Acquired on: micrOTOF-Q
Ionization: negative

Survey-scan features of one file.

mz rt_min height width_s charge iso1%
746.191 18.09 4.2e3 14 - -
797.707 18.09 3.0e3 14 2 147
980.761 18.09 2.5e3 14 2 94
411.098 18.09 2.0e3 14 - -
799.705 18.09 1.3e3 2 2 54
773.702 18.09 1.3e3 13 - -
979.930 18.09 1.2e3 10 - -
997.611 18.09 1.1e3 2 - -
668.168 18.10 7.1e3 14 - -
719.183 18.10 2.5e3 14 - -
745.187 18.10 1.6e3 6 - -
666.168 18.10 9.3e2 11 - -
616.152 18.10 7.6e3 14 - -
669.169 18.10 7.3e3 14 - -
902.238 18.10 3.1e3 14 - -
694.176 18.10 2.8e3 14 2 114
979.261 18.10 2.0e3 14 - -
980.932 18.10 1.3e3 13 3 178
642.160 18.10 9.3e2 9 - -
667.167 18.11 3.0e3 14 - -
954.754 18.11 2.5e3 14 - -
997.271 18.11 1.4e3 10 - -
642.661 18.11 1.3e3 13 2 77
945.591 18.11 1.2e3 12 - -
928.915 18.11 1.1e3 3 - -
981.768 18.11 8.9e2 5 - -
894.238 18.11 8.7e2 9 - -
512.122 18.11 1.4e4 14 - -
927.745 18.11 2.1e3 14 - -
997.599 18.12 1.2e3 8 1 63
562.134 18.12 1.0e3 14 - -
799.207 18.13 3.2e3 14 - -
514.127 18.13 3.2e3 15 - -
722.187 18.13 1.3e3 10 - -
774.203 18.13 1.0e3 14 1 40
841.561 18.13 1.0e3 13 - -
875.903 18.13 9.8e2 9 - -
407.092 18.13 5.1e3 16 - -
410.097 18.13 4.5e3 15 - -
980.262 18.13 4.0e3 14 - -
928.246 18.13 4.0e3 14 - -
563.136 18.13 3.8e3 15 - -
877.231 18.13 3.2e3 14 - -
849.722 18.13 2.7e3 14 - -
251.051 18.13 1.8e3 15 - -
148.025 18.13 1.5e3 12 - -
979.603 18.13 9.9e2 3 - -
825.720 18.14 1.4e3 9 - -
962.593 18.14 1.1e3 10 - -
893.238 18.14 9.5e2 11 - -
720.184 18.14 6.7e3 14 - -
255.056 18.14 1.2e3 10 - -
1004.766 18.14 1.0e3 8 - -
614.150 18.15 1.0e3 8 - -
877.739 18.15 9.9e2 10 - -
876.568 18.15 9.9e2 3 - -
901.236 18.15 1.4e3 13 - -
721.685 18.15 1.3e3 14 - -
911.243 18.15 1.2e3 14 - -
928.581 18.15 1.1e3 4 - -
903.741 18.15 9.6e2 12 - -
463.112 18.16 1.6e3 14 - -
910.232 18.16 9.9e2 10 - -
927.244 18.16 2.0e3 14 - -
953.752 18.16 2.0e3 14 - -
997.604 18.18 1.3e3 8 - -
643.165 18.18 9.5e2 5 - -
962.926 18.18 1.2e3 14 3 116
962.248 18.18 1.1e3 15 - -
876.902 18.20 1.0e3 7 - -
928.917 18.20 9.3e2 4 - -
893.567 18.20 1.1e3 3 1 45
980.603 18.20 1.1e3 6 - -
858.898 18.20 9.3e2 14 - -
321.039 18.20 9.2e2 4 - -
807.207 18.22 1.1e3 13 - -
876.581 18.22 1.0e3 3 - -
858.221 18.22 1.2e3 5 - -
580.115 18.23 9.2e2 3 - -
963.250 18.24 1.3e3 7 - -
780.687 18.25 1.1e3 7 - -
851.717 18.25 9.1e2 4 - -
148.024 18.26 1.1e3 6 - -
884.718 18.27 8.8e2 6 - -
754.680 18.27 1.1e3 6 - -
728.675 18.27 9.7e2 3 2 59
781.187 18.27 9.6e2 8 - -
806.696 18.27 9.4e2 6 2 108
780.190 18.28 9.8e2 4 - -
477.083 18.29 3.0e3 4 1 17
529.098 18.29 2.5e3 4 - -
581.113 18.29 1.7e3 4 - -
633.129 18.29 1.2e3 5 - -
580.110 18.29 1.2e3 6 - -
684.141 18.29 1.0e3 5 - -
632.130 18.29 1.0e3 3 - -
429.302 18.29 1.0e3 5 - -
425.069 18.29 3.8e3 3 1 13
476.081 18.29 2.0e3 4 - -
424.066 18.29 1.8e3 3 - -
528.096 18.29 1.3e3 5 - -
737.160 18.29 1.0e3 6 - -
373.055 18.30 3.5e3 4 1 12
372.052 18.30 1.7e3 3 - -
268.024 18.30 1.0e3 4 - -
321.040 18.30 4.5e3 3 - -
320.041 18.30 1.2e3 2 - -
493.057 18.30 1.2e3 2 1 14
545.073 18.30 1.0e3 2 - -
269.027 18.31 3.5e3 4 - -
217.014 18.31 3.4e3 3 - -
441.041 18.31 1.5e3 2 - -
597.090 18.31 8.9e2 2 - -
389.030 18.32 1.3e3 2 - -
337.015 18.32 1.1e3 2 - -
285.002 18.33 1.6e3 1 - -
232.987 18.33 1.5e3 4 - -
959.612 18.42 9.4e2 9 1 61
489.276 18.42 9.9e2 9 - -
381.300 18.50 2.8e3 8 - -
248.961 18.51 1.2e3 7 - -
846.558 18.57 2.1e3 10 1 22
311.168 18.59 1.2e3 11 1 21
845.556 18.59 3.1e3 10 - -
248.959 18.67 1.5e3 7 - -
795.538 18.74 1.3e3 11 - -
800.557 18.74 1.3e3 14 - -
325.184 18.93 1.7e3 6 1 24
339.197 18.94 9.5e2 3 1 26
311.169 18.94 1.3e3 6 - -
821.554 18.95 3.9e3 6 1 44
520.913 18.97 5.6e3 2 - -
112.986 18.97 5.5e3 6 - -
724.882 18.97 1.9e3 2 - -
792.867 18.97 1.5e3 2 - -
248.961 18.97 1.5e4 3 1 6
316.948 18.97 1.4e4 3 1 7
384.936 18.97 9.9e3 2 1 8
452.921 18.97 7.3e3 2 1 11
588.900 18.97 3.8e3 2 1 14
180.973 18.97 3.3e3 4 - -
656.893 18.97 2.6e3 3 - -
650.874 18.98 2.0e3 3 1 16
786.854 18.98 1.4e3 2 - -
718.864 18.98 1.4e3 3 - -
854.839 18.98 1.2e3 1 - -
514.894 18.98 4.6e3 3 1 15
582.884 18.98 2.9e3 3 - -
300.975 18.98 1.7e3 2 - -
498.919 18.98 1.4e3 2 - -
232.987 18.98 1.3e3 2 - -
566.908 18.98 1.2e3 2 - -
362.941 18.99 6.8e3 3 1 22
226.966 18.99 6.0e3 3 - -
294.954 18.99 5.4e3 3 1 31
446.906 18.99 4.4e3 4 1 9
430.928 18.99 2.0e3 2 1 24
560.891 18.99 1.3e3 3 - -
242.944 18.99 1.2e4 4 - -
310.931 18.99 8.7e3 4 1 6
424.913 18.99 2.7e3 3 - -
356.924 18.99 1.7e3 3 - -
492.901 18.99 1.5e3 3 1 26
712.846 18.99 1.3e3 3 - -
394.896 18.99 1.2e3 2 - -
628.878 18.99 9.4e2 3 1 25
272.959 18.99 9.3e2 2 - -
378.918 19.00 1.0e4 4 1 8
174.956 19.00 7.0e3 4 - -
288.936 19.00 4.9e3 3 1 18
372.902 19.00 3.2e3 3 1 6
576.866 19.00 2.8e3 3 - -
130.967 19.00 1.2e3 4 - -
780.835 19.00 1.1e3 3 1 25
774.818 19.00 1.0e3 2 - -
434.875 19.00 1.0e3 3 - -
304.914 19.01 8.6e3 3 1 9
440.889 19.01 6.2e3 3 1 10
508.878 19.01 4.0e3 3 - -
570.853 19.01 1.6e3 3 1 11
502.860 19.01 1.4e3 4 - -
706.825 19.01 1.3e3 1 - -
638.844 19.01 1.3e3 3 - -
158.978 19.01 1.1e3 5 - -
644.853 19.01 1.6e3 4 1 19
320.890 19.02 1.1e3 2 - -
206.973 19.05 4.2e3 7 - -
256.955 19.06 1.3e3 8 - -
235.924 19.06 1.2e3 4 - -
178.979 19.07 1.1e3 7 - -
210.951 19.09 1.0e3 7 - -
174.955 19.12 1.9e3 7 - -
235.927 19.16 1.2e3 15 - -
174.957 19.27 1.6e3 6 - -
304.915 19.33 9.2e2 17 - -
174.957 19.38 1.8e3 32 - -
112.985 19.63 1.3e3 3 - -
378.916 19.63 1.0e3 10 - -
378.921 19.75 9.6e2 9 - -
310.933 19.78 1.1e3 8 - -
